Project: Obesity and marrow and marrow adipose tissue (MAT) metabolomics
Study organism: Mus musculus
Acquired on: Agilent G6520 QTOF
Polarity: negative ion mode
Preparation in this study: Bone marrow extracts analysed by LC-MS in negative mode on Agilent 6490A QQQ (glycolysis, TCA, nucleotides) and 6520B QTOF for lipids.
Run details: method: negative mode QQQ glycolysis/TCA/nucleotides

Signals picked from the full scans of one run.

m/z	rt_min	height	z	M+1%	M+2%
171.137	16.01	3.6e2	-	-	-
477.260	16.01	3.1e2	-	-	-
116.927	16.01	2.9e2	-	-	-
473.266	16.02	7.1e2	-	-	-
371.869	16.02	5.6e2	-	-	-
227.199	16.02	5.0e2	-	-	-
310.105	16.02	4.9e2	-	-	-
368.885	16.02	4.7e2	-	-	-
403.192	16.02	4.2e2	-	-	-
502.265	16.04	5.6e2	-	-	-
663.352	16.04	5.3e2	-	-	-
388.133	16.04	4.9e2	-	-	-
341.031	16.04	4.2e2	-	-	-
313.907	16.04	3.3e2	-	-	-
486.254	16.06	6.3e2	-	-	-
516.279	16.06	5.2e2	-	-	-
314.906	16.06	5.1e2	-	-	-
201.802	16.06	4.7e2	-	-	-
471.261	16.06	4.7e2	-	-	-
331.094	16.06	4.5e2	-	-	-
499.278	16.06	4.2e2	-	-	-
402.997	16.07	7.9e2	-	-	-
445.233	16.07	6.3e2	-	-	-
447.267	16.07	5.7e2	-	-	-
514.289	16.07	4.7e2	-	-	-
605.346	16.07	3.8e2	-	-	-
407.283	16.09	7.6e2	-	-	-
367.886	16.09	6.2e2	-	-	-
531.300	16.09	6.1e2	-	-	-
661.370	16.09	4.6e2	-	-	-
472.253	16.11	7.3e2	-	-	-
257.933	16.11	5.6e2	-	-	-
664.335	16.11	4.6e2	-	-	-
534.811	16.11	3.7e2	-	-	-
337.896	16.12	5.6e2	-	-	-
464.271	16.12	4.3e2	-	-	-
282.253	16.12	3.9e2	-	-	-
276.052	16.12	3.6e2	-	-	-
415.177	16.12	3.5e2	-	-	-
274.054	16.14	8.4e2	-	-	-
446.238	16.14	7.0e2	-	-	-
504.282	16.14	6.5e2	-	-	-
418.228	16.14	6.0e2	-	-	-
233.059	16.14	5.1e2	-	-	-
637.348	16.14	4.8e2	-	-	-
545.296	16.14	3.2e2	-	-	-
311.168	16.16	6.0e2	-	-	-
274.881	16.16	3.6e2	-	-	-
440.875	16.16	3.4e2	-	-	-
116.928	16.16	2.8e2	-	-	-
325.171	16.17	7.8e2	-	-	-
517.285	16.17	7.4e2	-	-	-
337.900	16.17	6.1e2	-	-	-
317.095	16.17	4.7e2	-	-	-
316.067	16.17	4.4e2	-	-	-
416.267	16.17	4.2e2	-	-	-
665.344	16.17	4.1e2	-	-	-
227.203	16.19	4.8e2	-	-	-
158.847	16.19	4.4e2	-	-	-
276.931	16.19	3.3e2	-	-	-
397.865	16.20	5.0e2	-	-	-
637.338	16.20	4.8e2	-	-	-
579.327	16.20	3.8e2	-	-	-
112.052	16.20	3.6e2	-	-	-
474.247	16.22	4.8e2	-	-	-
638.328	16.22	3.2e2	-	-	-
500.272	16.22	3.0e2	-	-	-
395.875	16.24	3.9e2	-	-	-
471.941	16.24	3.7e2	-	-	-
504.296	16.25	8.1e2	-	-	-
235.922	16.25	4.2e2	-	-	-
347.094	16.25	4.1e2	-	-	-
471.266	16.25	3.6e2	-	-	-
136.892	16.27	6.8e2	-	-	-
314.903	16.27	5.5e2	-	-	-
416.269	16.27	5.3e2	-	-	-
458.229	16.27	4.3e2	-	-	-
367.065	16.27	4.0e2	-	-	-
350.865	16.29	3.5e2	-	-	-
360.152	16.29	2.9e2	-	-	-
311.909	16.32	8.9e2	-	-	-
502.265	16.32	6.8e2	-	-	-
447.268	16.32	5.2e2	-	-	-
727.360	16.32	5.1e2	-	-	-
304.065	16.32	5.0e2	-	-	-
477.268	16.32	4.2e2	-	-	-
545.296	16.32	3.8e2	-	-	-
274.051	16.34	8.4e2	-	-	-
531.304	16.34	5.4e2	-	-	-
415.178	16.34	3.4e2	-	-	-
288.069	16.35	4.8e2	-	-	-
227.199	16.35	4.7e2	-	-	-
511.295	16.35	4.1e2	-	-	-
390.250	16.35	3.8e2	-	-	-
637.342	16.37	5.6e2	-	-	-
697.349	16.37	5.4e2	-	-	-
663.349	16.37	5.3e2	-	-	-
397.862	16.37	4.7e2	-	-	-
272.889	16.39	5.9e2	-	-	-
445.240	16.39	4.7e2	-	-	-
